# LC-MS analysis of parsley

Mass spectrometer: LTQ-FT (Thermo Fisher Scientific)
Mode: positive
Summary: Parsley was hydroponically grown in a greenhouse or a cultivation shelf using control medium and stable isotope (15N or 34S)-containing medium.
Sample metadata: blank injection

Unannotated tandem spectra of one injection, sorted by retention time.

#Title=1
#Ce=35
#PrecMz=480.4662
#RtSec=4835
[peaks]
picco 462.4578: 100
picco 420.3270: 52
picco 463.3976: 35
picco 297.2072: 22
picco 421.2959: 16
picco 375.2388: 14
picco 248.1939: 14
picco 394.2811: 13
picco 448.4281: 13
picco 347.1581: 11
picco 427.1769: 10
picco 393.4261: 10
picco 409.3421: 10
picco 314.2453: 9
$$$$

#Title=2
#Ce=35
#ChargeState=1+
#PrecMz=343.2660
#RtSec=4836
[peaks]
picco 325.1809: 100
picco 307.1945: 5
$$$$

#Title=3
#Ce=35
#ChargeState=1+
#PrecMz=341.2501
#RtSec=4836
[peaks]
picco 323.2307: 100
$$$$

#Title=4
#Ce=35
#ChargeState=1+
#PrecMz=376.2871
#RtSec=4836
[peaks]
picco 358.2011: 100
picco 151.0689: 95
picco 341.3147: 86
picco 359.0970: 65
picco 255.1613: 29
picco 327.1413: 21
picco 345.0566: 16
picco 343.2540: 13
picco 300.8222: 12
picco 178.9868: 9
picco 253.0363: 9
picco 319.1605: 7
picco 169.0144: 7
picco 340.1430: 7
$$$$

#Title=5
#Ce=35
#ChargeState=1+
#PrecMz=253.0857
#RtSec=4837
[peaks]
picco 150.9784: 100
picco 197.1333: 52
picco 235.2127: 36
picco 238.2045: 27
picco 225.1941: 23
picco 195.0965: 14
picco 210.8674: 14
picco 209.0091: 11
picco 169.1135: 10
picco 177.0290: 7
picco 207.1791: 7
picco 121.0582: 7
picco 189.1178: 7
picco 239.1001: 6
$$$$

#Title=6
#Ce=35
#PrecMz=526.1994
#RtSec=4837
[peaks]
picco 508.4799: 100
picco 507.6839: 82
picco 509.2126: 60
picco 339.3069: 43
picco 426.4648: 42
picco 466.7690: 36
picco 495.1912: 33
picco 463.1586: 32
picco 278.2437: 32
picco 365.1577: 30
picco 222.8585: 26
picco 352.2271: 24
picco 395.4799: 22
picco 468.5092: 22
$$$$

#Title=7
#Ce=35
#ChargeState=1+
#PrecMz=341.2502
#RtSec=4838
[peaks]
picco 323.2381: 100
picco 247.2043: 4
$$$$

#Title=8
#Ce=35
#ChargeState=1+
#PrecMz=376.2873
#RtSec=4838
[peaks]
picco 341.1229: 100
picco 358.3841: 61
picco 151.0284: 55
picco 359.0792: 43
picco 180.9141: 12
picco 133.0834: 11
picco 327.3387: 10
picco 345.8854: 8
picco 313.1350: 7
picco 320.3530: 7
picco 169.0560: 6
picco 135.1111: 5
picco 175.0197: 5
picco 344.7302: 5
$$$$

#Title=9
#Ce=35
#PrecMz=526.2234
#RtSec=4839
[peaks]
picco 507.7209: 100
picco 508.5336: 64
picco 509.4525: 57
picco 332.9182: 29
picco 516.2880: 26
picco 313.9352: 22
picco 323.2858: 22
picco 235.2466: 21
picco 468.2686: 18
picco 417.2412: 18
picco 254.1445: 17
picco 210.1642: 17
picco 446.2861: 17
picco 431.1124: 16
$$$$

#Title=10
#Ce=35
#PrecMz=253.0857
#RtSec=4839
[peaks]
picco 151.0704: 100
picco 235.1613: 59
picco 197.1950: 58
picco 225.1822: 21
picco 238.1848: 19
picco 195.1224: 16
picco 141.0887: 15
picco 177.0831: 9
picco 128.9804: 8
picco 167.1277: 8
picco 196.1075: 7
picco 169.1232: 7
picco 211.2472: 6
picco 132.9175: 6
$$$$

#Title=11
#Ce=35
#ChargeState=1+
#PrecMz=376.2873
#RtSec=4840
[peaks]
picco 359.0630: 100
picco 151.0023: 74
picco 341.3173: 66
picco 358.1414: 55
picco 357.2973: 47
picco 349.0528: 18
picco 221.2690: 16
picco 190.2441: 16
picco 327.3148: 14
picco 168.8508: 14
picco 330.9680: 12
picco 114.9856: 9
picco 195.1536: 8
picco 330.1524: 7
$$$$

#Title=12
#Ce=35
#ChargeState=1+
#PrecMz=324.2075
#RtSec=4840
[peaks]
picco 268.0950: 100
picco 212.0962: 4
$$$$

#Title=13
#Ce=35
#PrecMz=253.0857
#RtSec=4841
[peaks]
picco 150.9911: 100
picco 197.1351: 47
picco 235.2211: 38
picco 224.9647: 24
picco 238.0831: 19
picco 195.1523: 17
picco 217.1698: 14
picco 167.0641: 12
picco 141.1102: 12
picco 207.0899: 8
picco 193.2289: 8
picco 128.9826: 7
picco 209.0703: 7
picco 191.0972: 6
$$$$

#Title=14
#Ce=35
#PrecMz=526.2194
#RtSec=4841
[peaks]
picco 507.8000: 100
picco 452.5419: 34
picco 451.2214: 30
picco 326.4059: 28
picco 509.1716: 27
picco 477.2058: 26
picco 471.0826: 24
picco 503.8909: 18
picco 449.1974: 18
picco 172.1511: 17
picco 491.2907: 17
picco 176.2272: 17
picco 353.2476: 16
picco 385.3264: 14
$$$$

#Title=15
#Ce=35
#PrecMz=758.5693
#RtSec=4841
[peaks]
picco 281.1375: 100
picco 519.3571: 54
picco 343.1774: 50
picco 381.3067: 42
picco 485.4283: 40
picco 517.5488: 40
picco 502.6002: 36
picco 584.7386: 36
picco 436.2651: 35
picco 497.4510: 31
picco 698.5717: 27
picco 323.2803: 27
picco 406.4066: 27
picco 653.9186: 27
$$$$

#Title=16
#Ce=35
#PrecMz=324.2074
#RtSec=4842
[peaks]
picco 268.1707: 100
$$$$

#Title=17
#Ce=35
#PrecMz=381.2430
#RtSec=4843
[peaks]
picco 363.2257: 100
picco 171.0076: 8
picco 323.2518: 5
picco 293.3130: 4
$$$$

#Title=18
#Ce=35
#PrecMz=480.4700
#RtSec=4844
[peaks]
picco 463.1688: 100
picco 462.0553: 43
picco 337.2194: 22
picco 420.8681: 19
picco 421.8335: 17
picco 295.2264: 15
picco 452.2087: 14
picco 352.0158: 14
picco 251.2682: 14
picco 183.1801: 13
picco 297.2519: 12
picco 424.7104: 11
picco 247.2157: 11
picco 400.3172: 11
$$$$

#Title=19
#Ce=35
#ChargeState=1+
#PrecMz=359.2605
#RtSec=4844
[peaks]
picco 341.1886: 100
picco 323.2404: 11
picco 342.0644: 7
picco 247.2637: 4
$$$$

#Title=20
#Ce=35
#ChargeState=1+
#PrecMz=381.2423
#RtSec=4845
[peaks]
picco 363.2758: 100
picco 323.1752: 9
picco 171.0424: 9
picco 321.2682: 4
$$$$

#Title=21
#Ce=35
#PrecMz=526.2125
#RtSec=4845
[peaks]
picco 508.4576: 100
picco 477.1859: 37
picco 466.4288: 23
picco 479.3671: 23
picco 390.2305: 18
picco 509.2340: 17
picco 327.2044: 17
picco 279.2274: 15
picco 210.8046: 15
picco 490.1209: 12
picco 393.4350: 12
picco 280.7618: 11
picco 409.4478: 11
picco 419.2217: 10
$$$$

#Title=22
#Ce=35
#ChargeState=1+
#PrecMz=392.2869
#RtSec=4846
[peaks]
picco 148.9432: 100
picco 374.2599: 83
picco 280.0807: 34
picco 150.0392: 25
picco 343.3067: 23
picco 375.0429: 18
picco 334.3219: 17
picco 166.8141: 17
picco 278.9916: 17
picco 376.3615: 16
picco 305.0976: 14
picco 333.4095: 13
picco 264.1679: 9
picco 123.1336: 7
$$$$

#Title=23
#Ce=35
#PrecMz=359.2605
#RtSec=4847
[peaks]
picco 341.1417: 100
picco 323.2803: 10
picco 251.2554: 8
$$$$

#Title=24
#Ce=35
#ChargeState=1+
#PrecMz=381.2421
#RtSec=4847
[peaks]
picco 363.2376: 100
picco 321.1941: 9
picco 323.2294: 7
picco 170.9833: 4
$$$$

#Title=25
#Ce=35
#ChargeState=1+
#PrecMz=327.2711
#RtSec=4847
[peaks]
picco 311.1981: 100
picco 252.9348: 49
picco 251.0423: 28
picco 255.1699: 17
picco 175.0578: 11
picco 197.0543: 9
picco 215.1820: 8
picco 283.2675: 8
picco 181.0511: 7
picco 136.9179: 7
picco 293.2460: 7
picco 183.0552: 6
picco 173.0840: 4
picco 295.2035: 4
$$$$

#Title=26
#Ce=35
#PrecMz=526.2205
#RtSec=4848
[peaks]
picco 509.2864: 100
picco 508.4293: 80
picco 483.1449: 61
picco 405.3939: 60
picco 265.2218: 60
picco 434.9555: 58
picco 507.4891: 48
picco 374.8839: 47
picco 466.3612: 43
picco 465.4211: 42
picco 301.9475: 38
picco 480.1905: 36
picco 452.1756: 36
picco 407.7291: 34
$$$$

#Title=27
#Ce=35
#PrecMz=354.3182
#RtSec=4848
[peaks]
picco 313.2166: 100
picco 336.3107: 61
picco 331.0213: 41
picco 294.8080: 6
$$$$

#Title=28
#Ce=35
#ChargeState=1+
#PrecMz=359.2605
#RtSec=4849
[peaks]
picco 341.1502: 100
picco 247.1484: 10
picco 251.1410: 8
picco 323.2097: 5
picco 265.2748: 5
$$$$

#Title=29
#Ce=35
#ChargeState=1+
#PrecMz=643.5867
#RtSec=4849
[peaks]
picco 625.3256: 100
picco 597.3466: 30
picco 415.1041: 22
picco 555.5021: 18
picco 467.3430: 17
picco 638.9148: 15
picco 581.3985: 15
picco 471.0732: 14
picco 513.4592: 14
picco 469.0999: 14
picco 379.3576: 13
picco 569.3295: 13
picco 431.0507: 13
picco 601.0966: 13
$$$$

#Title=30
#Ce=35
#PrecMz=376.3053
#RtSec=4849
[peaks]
picco 151.0128: 100
picco 341.0473: 77
picco 358.9657: 72
picco 315.9902: 51
picco 358.3648: 47
picco 209.0407: 38
picco 341.9514: 34
picco 213.8881: 30
picco 330.4091: 28
picco 288.7246: 26
picco 255.2843: 25
picco 263.9208: 23
picco 195.9878: 18
picco 123.0069: 16
$$$$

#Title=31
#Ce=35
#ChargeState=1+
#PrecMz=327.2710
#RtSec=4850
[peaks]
picco 311.1817: 100
picco 252.9686: 36
picco 250.9307: 25
picco 255.1191: 19
picco 293.2807: 7
picco 174.9743: 6
picco 136.9896: 6
picco 185.1321: 6
picco 197.0924: 5
picco 181.1634: 4
$$$$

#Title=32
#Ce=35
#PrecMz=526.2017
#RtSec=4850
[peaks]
picco 509.2974: 100
picco 507.5028: 76
picco 508.2856: 69
picco 465.9371: 66
picco 491.0206: 44
picco 469.4626: 37
picco 451.0859: 35
picco 365.2327: 31
picco 468.1465: 28
picco 412.1964: 27
picco 349.4033: 26
picco 255.2495: 24
picco 459.0162: 22
picco 495.9718: 22
$$$$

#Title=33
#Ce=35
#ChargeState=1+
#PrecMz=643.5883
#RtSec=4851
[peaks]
picco 625.1827: 100
picco 455.3149: 72
picco 499.4719: 35
picco 626.1017: 34
picco 413.2042: 33
picco 395.3627: 31
picco 583.5807: 30
picco 351.3393: 27
picco 543.6097: 26
picco 597.1619: 25
picco 277.2526: 24
picco 555.1571: 24
picco 566.4123: 24
picco 383.2952: 23
$$$$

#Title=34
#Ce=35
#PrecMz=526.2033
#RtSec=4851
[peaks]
picco 410.3473: 100
picco 508.3347: 93
picco 490.1517: 83
picco 307.0035: 72
picco 509.2617: 61
picco 467.2316: 52
picco 337.3949: 49
picco 483.0002: 40
picco 480.3585: 39
picco 323.1862: 38
picco 293.1942: 37
picco 305.2362: 35
picco 376.3625: 33
picco 425.3347: 32
$$$$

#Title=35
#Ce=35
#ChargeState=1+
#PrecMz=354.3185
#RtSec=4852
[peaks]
picco 313.2188: 100
picco 336.3501: 85
picco 331.0244: 48
picco 295.2284: 8
picco 337.3285: 6
$$$$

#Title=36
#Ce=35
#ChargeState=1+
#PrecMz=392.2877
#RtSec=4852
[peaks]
picco 148.9505: 100
picco 374.2126: 79
picco 149.9513: 38
picco 375.3456: 23
picco 280.0040: 19
picco 167.0841: 19
picco 356.4313: 18
picco 343.0465: 18
picco 278.8374: 13
picco 361.0227: 13
picco 260.8598: 12
picco 167.9184: 9
picco 294.1661: 9
picco 346.9572: 8
$$$$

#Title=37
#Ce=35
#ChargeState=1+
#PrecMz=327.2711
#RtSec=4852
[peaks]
picco 311.1567: 100
picco 252.8249: 34
picco 250.9583: 20
picco 255.1646: 18
picco 174.8772: 9
picco 136.9808: 8
picco 183.2129: 7
picco 215.1046: 6
picco 197.0731: 5
picco 297.2726: 4
picco 145.0972: 4
picco 266.9658: 4
$$$$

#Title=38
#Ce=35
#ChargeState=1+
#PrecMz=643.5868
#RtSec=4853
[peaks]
picco 625.3420: 100
picco 437.2418: 45
picco 453.4984: 41
picco 448.0109: 41
picco 511.2542: 34
picco 449.5075: 33
picco 305.1595: 31
picco 309.1122: 30
picco 439.4313: 30
picco 567.1783: 30
picco 267.1647: 26
picco 556.4081: 24
picco 295.3082: 20
picco 582.8315: 20
$$$$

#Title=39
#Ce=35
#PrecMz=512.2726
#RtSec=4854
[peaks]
picco 494.3559: 100
picco 495.2919: 76
picco 451.7271: 53
picco 438.3063: 47
picco 454.3033: 47
picco 369.4374: 45
picco 477.4333: 41
picco 340.3695: 29
picco 308.2775: 28
picco 452.5242: 26
picco 246.2791: 25
picco 310.3190: 25
picco 437.4352: 25
picco 424.4208: 23
$$$$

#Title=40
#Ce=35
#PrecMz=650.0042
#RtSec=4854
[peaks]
picco 631.4927: 100
picco 632.3470: 89
picco 589.3806: 71
picco 605.4551: 50
picco 533.2830: 42
picco 613.6974: 39
picco 591.1407: 38
picco 294.1415: 37
picco 347.0551: 37
picco 575.2316: 36
picco 447.3942: 35
picco 419.3768: 31
picco 379.2819: 30
picco 395.1204: 29
$$$$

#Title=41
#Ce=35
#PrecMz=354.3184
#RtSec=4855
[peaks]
picco 313.1601: 100
picco 336.3214: 58
picco 331.1755: 32
picco 295.1937: 7
$$$$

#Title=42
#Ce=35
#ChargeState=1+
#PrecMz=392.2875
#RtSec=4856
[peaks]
picco 148.9274: 100
picco 374.2499: 73
picco 150.0652: 49
picco 279.9722: 45
picco 166.9404: 45
picco 375.1838: 39
picco 168.1790: 22
picco 364.2329: 16
picco 278.7621: 14
picco 260.8277: 13
picco 325.2668: 13
picco 334.0226: 12
picco 351.1179: 9
picco 345.9558: 9
$$$$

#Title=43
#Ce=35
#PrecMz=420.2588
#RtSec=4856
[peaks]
picco 402.2515: 100
picco 403.1309: 36
picco 401.2633: 23
picco 385.0418: 21
picco 367.1410: 20
picco 303.9557: 19
picco 280.9896: 19
picco 379.0450: 17
picco 163.1837: 12
picco 384.0727: 12
picco 242.2009: 12
picco 194.9954: 10
picco 300.0617: 10
picco 233.2447: 10
$$$$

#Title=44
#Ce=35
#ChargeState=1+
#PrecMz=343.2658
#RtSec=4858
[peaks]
picco 325.2008: 100
picco 307.1920: 6
$$$$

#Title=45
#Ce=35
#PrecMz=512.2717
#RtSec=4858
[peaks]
picco 476.2751: 100
picco 495.1778: 84
picco 494.2237: 81
picco 466.2196: 51
picco 410.0587: 35
picco 493.2536: 30
picco 252.1945: 30
picco 423.1598: 29
picco 452.3279: 23
picco 468.4832: 23
picco 487.7653: 21
picco 309.2078: 20
picco 234.9813: 19
picco 324.2946: 19
$$$$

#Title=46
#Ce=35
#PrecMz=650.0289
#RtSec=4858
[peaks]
picco 632.4597: 100
picco 548.5069: 53
picco 562.7654: 48
picco 407.2628: 46
picco 631.3229: 36
picco 481.3557: 34
picco 604.2523: 33
picco 582.0052: 33
picco 254.9680: 31
picco 236.9983: 29
picco 419.1816: 28
picco 403.1771: 28
picco 577.6136: 27
picco 588.8583: 26
$$$$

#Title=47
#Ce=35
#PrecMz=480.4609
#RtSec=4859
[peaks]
picco 462.2538: 100
picco 463.1164: 71
picco 420.4382: 64
picco 422.8607: 42
picco 436.5239: 41
picco 421.4617: 38
picco 444.3725: 35
picco 292.2969: 31
picco 295.1370: 27
picco 337.4041: 26
picco 416.9023: 23
picco 400.8318: 23
picco 233.1955: 20
picco 157.0210: 20
$$$$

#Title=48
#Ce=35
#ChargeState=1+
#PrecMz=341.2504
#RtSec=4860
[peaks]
picco 323.2369: 100
picco 247.2357: 5
$$$$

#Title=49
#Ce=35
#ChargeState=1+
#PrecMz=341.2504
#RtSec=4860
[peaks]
picco 325.1934: 100
picco 307.3218: 5
$$$$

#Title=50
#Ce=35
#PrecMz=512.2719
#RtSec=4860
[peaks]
picco 494.1725: 100
picco 452.4961: 42
picco 297.1250: 39
picco 431.3425: 36
picco 454.3232: 35
picco 309.0383: 34
picco 503.6879: 33
picco 353.0190: 33
picco 314.3545: 32
picco 213.1471: 29
picco 366.2843: 29
picco 340.2239: 27
picco 494.9296: 27
picco 374.9950: 23
$$$$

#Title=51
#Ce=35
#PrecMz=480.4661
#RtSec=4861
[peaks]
picco 462.4223: 100
picco 463.2536: 72
picco 420.3802: 32
picco 345.3422: 23
picco 421.2038: 23
picco 322.2879: 21
picco 409.4566: 20
picco 392.2355: 19
picco 393.2373: 18
picco 238.1384: 18
picco 406.7308: 17
picco 311.1022: 17
picco 358.8893: 17
picco 364.7333: 17
$$$$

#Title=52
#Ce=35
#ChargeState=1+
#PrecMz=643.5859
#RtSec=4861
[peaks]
picco 626.3063: 100
picco 608.9063: 94
picco 234.9938: 89
picco 377.0361: 50
picco 436.3195: 46
picco 335.2065: 46
picco 595.1796: 43
picco 627.2460: 39
picco 309.1050: 37
picco 473.3884: 35
picco 300.9229: 32
picco 583.4749: 28
picco 372.3154: 26
picco 545.4819: 24
$$$$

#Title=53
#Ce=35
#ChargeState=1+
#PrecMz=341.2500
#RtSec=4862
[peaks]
picco 323.2282: 100
picco 247.2247: 5
picco 135.0497: 4
$$$$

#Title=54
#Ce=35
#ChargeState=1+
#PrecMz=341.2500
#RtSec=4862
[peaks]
picco 325.2455: 100
picco 307.2746: 6
$$$$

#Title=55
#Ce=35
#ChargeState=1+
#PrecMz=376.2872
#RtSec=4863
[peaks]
picco 358.3637: 100
picco 341.1715: 69
picco 359.0932: 23
picco 327.0750: 14
picco 290.2258: 14
picco 313.1143: 12
picco 169.0793: 12
picco 282.2551: 11
picco 151.1664: 9
picco 332.6667: 9
picco 253.2451: 9
picco 267.2312: 8
picco 226.9067: 8
picco 191.0393: 8
$$$$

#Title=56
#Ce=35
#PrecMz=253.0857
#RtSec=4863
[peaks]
picco 150.9717: 100
picco 235.2520: 54
picco 225.0603: 23
picco 207.2529: 14
picco 195.1400: 13
picco 177.0694: 11
picco 149.0875: 10
picco 238.1407: 8
picco 175.0589: 7
picco 178.9741: 6
picco 135.1276: 6
picco 169.1051: 6
picco 193.1368: 6
picco 189.0807: 6
$$$$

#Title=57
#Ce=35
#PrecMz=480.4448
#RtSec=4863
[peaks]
picco 462.4515: 100
picco 423.1692: 46
picco 463.4134: 29
picco 348.9109: 22
picco 404.2415: 21
picco 334.9027: 20
picco 444.0672: 18
picco 374.2536: 18
picco 265.0754: 17
picco 322.1954: 17
picco 406.7762: 13
picco 426.8308: 11
picco 365.3647: 10
picco 263.1934: 10
$$$$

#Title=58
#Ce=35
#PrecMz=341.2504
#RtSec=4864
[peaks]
picco 323.3408: 100
picco 247.2058: 5
$$$$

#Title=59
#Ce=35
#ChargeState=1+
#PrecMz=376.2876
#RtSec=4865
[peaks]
picco 359.0397: 100
picco 358.2336: 89
picco 281.3343: 30
picco 299.1792: 22
picco 312.2166: 19
picco 150.9930: 19
picco 341.1184: 17
picco 359.6672: 16
picco 285.2479: 16
picco 118.9248: 16
picco 332.2308: 15
picco 345.4010: 15
picco 327.3718: 15
picco 224.9911: 15
$$$$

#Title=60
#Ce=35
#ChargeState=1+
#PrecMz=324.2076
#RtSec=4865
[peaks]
picco 268.1112: 100
$$$$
